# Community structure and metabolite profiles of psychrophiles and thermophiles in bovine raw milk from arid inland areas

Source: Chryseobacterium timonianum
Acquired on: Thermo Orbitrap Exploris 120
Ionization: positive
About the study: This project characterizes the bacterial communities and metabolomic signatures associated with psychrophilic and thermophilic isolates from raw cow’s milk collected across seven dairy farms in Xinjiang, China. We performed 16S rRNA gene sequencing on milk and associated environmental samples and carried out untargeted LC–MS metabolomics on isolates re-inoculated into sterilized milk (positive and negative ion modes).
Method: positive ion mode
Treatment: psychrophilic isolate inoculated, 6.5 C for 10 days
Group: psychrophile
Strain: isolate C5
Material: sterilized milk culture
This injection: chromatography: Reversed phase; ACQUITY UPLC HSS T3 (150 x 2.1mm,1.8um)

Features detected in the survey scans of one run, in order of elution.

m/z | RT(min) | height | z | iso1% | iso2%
354.3015 | 6.06 | 2.8e5 | 2 | 63 | -
360.3488 | 6.06 | 1.0e5 | - | - | -
324.2520 | 6.06 | 9.6e4 | - | - | -
318.2650 | 6.06 | 7.9e4 | - | - | -
300.3271 | 6.07 | 7.1e4 | - | - | -
305.2105 | 6.07 | 5.1e4 | - | - | -
267.1963 | 6.07 | 7.5e4 | - | - | -
478.2944 | 6.07 | 7.1e4 | - | - | -
397.2018 | 6.07 | 6.1e4 | - | - | -
730.4694 | 6.07 | 5.9e4 | - | - | -
270.3164 | 6.08 | 3.5e5 | 1 | 23 | -
262.1558 | 6.08 | 2.5e5 | - | - | -
198.1859 | 6.08 | 6.3e4 | - | - | -
335.2206 | 6.08 | 1.8e5 | - | - | -
851.5500 | 6.08 | 1.6e5 | - | - | -
502.2949 | 6.08 | 1.2e5 | - | - | -
315.1214 | 6.08 | 1.0e5 | - | - | -
418.2450 | 6.08 | 8.1e4 | - | - | -
521.1392 | 6.08 | 5.6e4 | - | - | -
374.3279 | 6.08 | 5.3e4 | - | - | -
265.2171 | 6.08 | 5.0e4 | - | - | -
554.3732 | 6.08 | 4.9e4 | - | - | -
244.1915 | 6.08 | 4.9e4 | - | - | -
137.9879 | 6.08 | 4.8e4 | - | - | -
227.2013 | 6.09 | 2.2e5 | 1 | 20 | -
249.1834 | 6.09 | 1.9e5 | - | - | -
615.4579 | 6.09 | 7.4e4 | - | - | -
342.3742 | 6.09 | 5.0e4 | - | - | -
306.2437 | 6.09 | 1.7e5 | - | - | -
478.3231 | 6.09 | 1.0e5 | - | - | -
505.3081 | 6.09 | 8.8e4 | - | - | -
356.3901 | 6.09 | 7.6e4 | - | - | -
218.1546 | 6.09 | 6.9e4 | - | - | -
727.4679 | 6.09 | 6.2e4 | - | - | -
437.3438 | 6.09 | 5.1e4 | - | - | -
372.3484 | 6.10 | 4.3e5 | 1 | 30 | -
149.0601 | 6.10 | 2.6e5 | - | - | -
455.2080 | 6.10 | 2.5e5 | 1 | 28 | -
330.3015 | 6.10 | 2.2e5 | - | - | -
355.0206 | 6.10 | 1.0e5 | - | - | -
301.0764 | 6.10 | 8.0e4 | - | - | -
666.5087 | 6.10 | 7.6e4 | - | - | -
121.0288 | 6.10 | 7.0e4 | - | - | -
509.2805 | 6.10 | 7.0e4 | - | - | -
441.1913 | 6.10 | 6.6e4 | - | - | -
504.3255 | 6.10 | 6.2e4 | - | - | -
443.2075 | 6.10 | 5.8e4 | - | - | -
503.2985 | 6.10 | 5.3e4 | - | - | -
829.3491 | 6.10 | 5.1e4 | - | - | -
423.2004 | 6.10 | 1.0e5 | - | - | -
224.9893 | 6.10 | 8.7e4 | - | - | -
449.3730 | 6.10 | 7.9e4 | - | - | -
495.2006 | 6.10 | 7.8e4 | - | - | -
806.5707 | 6.10 | 6.4e4 | - | - | -
732.5571 | 6.10 | 6.0e4 | - | - | -
813.2818 | 6.10 | 5.8e4 | - | - | -
156.0217 | 6.10 | 5.3e4 | - | - | -
401.3466 | 6.10 | 5.2e4 | - | - | -
579.5293 | 6.10 | 5.1e4 | - | - | -
455.3535 | 6.10 | 5.1e4 | - | - | -
429.3744 | 6.10 | 5.1e4 | - | - | -
313.0143 | 6.11 | 1.3e5 | - | - | -
123.0808 | 6.11 | 1.1e5 | - | - | -
377.0024 | 6.11 | 1.1e5 | - | - | -
491.2058 | 6.11 | 1.1e5 | - | - | -
375.0055 | 6.11 | 9.5e4 | - | - | -
353.0234 | 6.11 | 8.6e4 | - | - | -
391.1895 | 6.11 | 6.0e4 | - | - | -
617.3109 | 6.11 | 5.7e4 | - | - | -
345.2414 | 6.11 | 5.5e4 | - | - | -
284.3321 | 6.11 | 4.5e5 | 1 | 23 | -
337.1060 | 6.11 | 1.1e5 | - | - | -
745.2061 | 6.11 | 9.3e4 | - | - | -
593.9457 | 6.11 | 7.7e4 | - | - | -
337.2750 | 6.11 | 7.6e4 | - | - | -
407.3333 | 6.11 | 7.0e4 | - | - | -
761.5508 | 6.11 | 6.2e4 | - | - | -
231.1248 | 6.11 | 6.1e4 | - | - | -
453.1918 | 6.11 | 6.0e4 | - | - | -
840.5888 | 6.11 | 5.8e4 | - | - | -
253.1806 | 6.11 | 5.7e4 | - | - | -
467.2060 | 6.11 | 5.5e4 | - | - | -
416.3384 | 6.11 | 5.3e4 | - | - | -
318.0994 | 6.12 | 1.7e5 | - | - | -
740.2516 | 6.12 | 1.3e5 | - | - | -
442.4271 | 6.12 | 1.1e5 | - | - | -
633.3054 | 6.12 | 7.2e4 | - | - | -
283.2640 | 6.12 | 9.2e4 | - | - | -
595.9218 | 6.12 | 8.4e4 | - | - | -
371.1863 | 6.12 | 6.1e4 | - | - | -
143.0343 | 6.12 | 4.9e4 | - | - | -
908.5407 | 6.13 | 7.2e4 | - | - | -
837.7028 | 6.13 | 5.9e4 | - | - | -
329.0064 | 6.13 | 5.6e4 | - | - | -
533.3609 | 6.13 | 5.3e4 | - | - | -
437.3433 | 6.13 | 5.1e4 | - | - | -
711.5221 | 6.13 | 4.8e4 | - | - | -
707.3936 | 6.13 | 2.8e5 | - | - | -
423.2181 | 6.13 | 2.3e5 | - | - | -
402.3953 | 6.13 | 1.8e5 | - | - | -
